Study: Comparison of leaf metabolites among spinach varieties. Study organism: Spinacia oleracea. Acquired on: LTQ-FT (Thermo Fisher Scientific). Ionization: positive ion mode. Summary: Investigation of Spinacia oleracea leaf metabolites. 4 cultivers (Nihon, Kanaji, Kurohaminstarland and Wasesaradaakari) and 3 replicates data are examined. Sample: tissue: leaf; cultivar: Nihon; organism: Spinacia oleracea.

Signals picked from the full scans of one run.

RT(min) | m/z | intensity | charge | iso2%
54.80 | 1125.617 | 3.4e3 | - | -
54.83 | 1123.613 | 1.5e4 | - | -
54.83 | 806.543 | 1.0e4 | - | -
54.83 | 683.575 | 8.1e3 | - | -
54.83 | 1141.659 | 6.7e3 | - | -
54.87 | 188.019 | 1.2e4 | - | -
54.87 | 811.498 | 9.1e3 | - | -
54.87 | 402.811 | 8.8e3 | - | -
54.87 | 653.572 | 7.5e3 | - | -
54.87 | 1101.724 | 7.4e3 | - | -
54.87 | 249.181 | 7.3e3 | - | -
54.87 | 984.354 | 6.0e3 | - | -
54.87 | 609.310 | 3.7e3 | - | -
54.87 | 1124.747 | 2.6e3 | - | -
54.90 | 715.555 | 1.1e4 | - | -
54.90 | 610.305 | 3.3e3 | - | -
54.94 | 1286.168 | 1.0e4 | - | -
55.04 | 609.230 | 5.6e3 | - | -
55.04 | 236.177 | 4.1e3 | - | -
55.04 | 376.050 | 3.6e3 | - | -
55.07 | 541.281 | 4.7e4 | - | -
55.07 | 378.027 | 3.1e4 | 1 | -
55.07 | 570.827 | 2.2e4 | 2 | -
55.07 | 188.020 | 1.8e4 | - | -
55.07 | 553.931 | 1.8e4 | - | -
55.07 | 610.266 | 1.3e4 | - | -
55.07 | 189.019 | 9.6e3 | - | -
55.07 | 852.893 | 9.1e3 | - | -
55.07 | 609.243 | 8.2e3 | - | -
55.07 | 208.039 | 6.5e3 | - | -
55.11 | 540.619 | 1.3e4 | - | -
55.14 | 189.018 | 9.1e3 | - | -
55.14 | 545.944 | 6.6e3 | - | -
55.14 | 117.590 | 4.3e3 | - | -
55.17 | 380.023 | 7.4e3 | - | -
55.17 | 541.270 | 4.3e3 | - | -
55.20 | 381.035 | 2.5e4 | - | -
55.23 | 377.032 | 3.6e3 | - | -
55.26 | 236.184 | 4.4e4 | - | -
55.26 | 844.458 | 7.9e3 | - | -
